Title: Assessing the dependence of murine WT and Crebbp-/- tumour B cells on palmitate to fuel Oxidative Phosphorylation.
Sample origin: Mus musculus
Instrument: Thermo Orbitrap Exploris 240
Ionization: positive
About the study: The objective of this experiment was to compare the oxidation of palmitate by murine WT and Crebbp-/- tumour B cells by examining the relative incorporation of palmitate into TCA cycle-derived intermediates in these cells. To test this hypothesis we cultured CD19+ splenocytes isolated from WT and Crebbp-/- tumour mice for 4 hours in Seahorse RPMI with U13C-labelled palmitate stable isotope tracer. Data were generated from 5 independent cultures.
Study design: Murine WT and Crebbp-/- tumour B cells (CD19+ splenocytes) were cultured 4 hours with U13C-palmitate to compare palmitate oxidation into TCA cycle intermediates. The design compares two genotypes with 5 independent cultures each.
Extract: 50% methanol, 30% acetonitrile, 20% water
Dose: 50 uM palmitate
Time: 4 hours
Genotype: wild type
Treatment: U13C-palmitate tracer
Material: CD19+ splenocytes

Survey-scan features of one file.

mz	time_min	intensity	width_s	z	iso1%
505.222	5.81	1.2e5	33	-	-
422.185	5.81	1.2e5	17	-	-
365.252	5.81	1.1e5	17	-	-
124.087	5.81	1.1e5	5	-	-
394.190	5.81	9.9e4	13	-	-
176.128	5.81	9.1e4	10	-	-
421.200	5.81	7.4e4	12	-	-
226.992	5.81	6.5e4	19	-	-
438.179	5.81	5.4e4	58	-	-
419.336	5.81	5.0e4	13	-	-
512.416	5.81	4.8e4	49	-	-
154.044	5.81	4.6e4	22	-	-
147.092	5.83	6.5e5	7	-	-
578.274	5.83	1.5e5	48	-	-
315.301	5.83	1.0e5	103	-	-
615.262	5.83	6.9e4	14	-	-
536.141	5.83	6.7e4	27	-	-
519.175	5.83	6.6e4	12	-	-
253.180	5.83	5.9e4	30	-	-
291.640	5.83	5.9e4	30	-	-
317.154	5.83	5.3e4	11	-	-
330.264	5.83	5.2e4	71	-	-
496.445	5.83	4.6e4	10	-	-
244.133	5.83	4.2e4	91	-	-
125.132	5.83	4.2e4	7	-	-
214.099	5.84	5.8e5	25	-	-
236.073	5.84	1.5e5	103	-	-
290.072	5.84	8.6e4	16	-	-
439.211	5.84	7.7e4	26	-	-
336.148	5.84	7.5e4	15	-	-
192.159	5.84	5.3e4	47	-	-
216.095	5.84	4.3e4	10	-	-
202.144	5.84	4.3e4	31	-	-
304.175	5.84	4.1e4	21	-	-
385.197	5.86	9.0e4	63	-	-
98.060	5.86	9.0e4	9	-	-
215.158	5.86	7.0e4	62	-	-
240.109	5.87	2.3e5	10	-	-
281.150	5.87	5.8e4	46	-	-
126.143	5.87	5.4e4	14	-	-
181.134	5.87	5.2e4	31	-	-
487.285	5.87	5.0e4	18	-	-
212.116	5.87	4.1e4	18	-	-
447.161	5.89	8.0e4	31	-	-
277.199	5.89	5.8e4	89	-	-
579.278	5.89	4.6e4	23	-	-
98.071	5.90	4.6e5	4	-	-
101.071	5.90	2.5e5	6	-	-
118.077	5.90	2.2e5	6	-	-
128.082	5.90	1.6e5	67	-	-
126.103	5.90	1.4e5	5	-	-
147.092	5.92	6.2e5	5	-	-
212.077	5.92	5.6e4	29	-	-
338.342	5.92	4.5e4	45	-	-
123.040	5.92	4.0e4	16	-	-
212.104	5.93	1.8e5	12	-	-
212.111	5.93	7.5e4	22	-	-
240.123	5.93	4.1e4	33	-	-
104.068	5.95	5.0e4	12	-	-
190.107	5.98	6.3e5	32	-	-
186.124	5.98	5.1e5	24	-	-
231.134	5.98	1.6e5	41	-	-
194.102	5.98	1.1e5	24	-	-
300.202	5.98	4.5e4	15	-	-
204.123	6.00	3.4e5	4	-	-
213.123	6.00	2.4e5	223	-	-
160.097	6.00	2.3e5	31	-	-
97.991	6.00	6.7e4	10	-	-
216.066	6.00	6.6e4	49	-	-
291.069	6.00	6.0e4	17	-	-
266.233	6.00	5.6e4	80	-	-
212.033	6.00	5.1e4	12	-	-
467.147	6.00	4.6e4	12	-	-
143.082	6.00	4.5e4	38	-	-
211.133	6.00	4.4e4	22	-	-
92.071	6.00	4.3e4	21	-	-
256.059	6.01	6.1e4	13	-	-
120.084	6.03	5.2e5	6	-	-
499.285	6.03	5.5e4	12	-	-
371.123	6.03	4.6e4	8	-	-
286.176	6.03	4.2e4	10	-	-
70.065	6.04	8.0e5	7	1	8
121.087	6.06	2.0e5	11	-	-
139.018	6.06	5.4e4	50	-	-
190.107	6.07	5.8e5	8	1	11
147.092	6.07	5.5e5	7	-	-
498.281	6.07	1.9e5	11	-	-
197.117	6.07	4.8e4	28	-	-
579.278	6.07	4.6e4	13	-	-
468.390	6.07	4.6e4	54	-	-
428.239	6.07	4.3e4	8	-	-
372.319	6.07	4.3e4	16	-	-
103.087	6.09	7.7e5	4	-	-
85.076	6.09	6.8e5	5	-	-
98.071	6.09	2.9e5	4	-	-
194.048	6.09	9.0e4	12	-	-
330.169	6.09	8.2e4	13	-	-
309.148	6.09	7.7e4	13	-	-
116.088	6.09	7.3e4	11	-	-
331.172	6.09	5.5e4	13	-	-
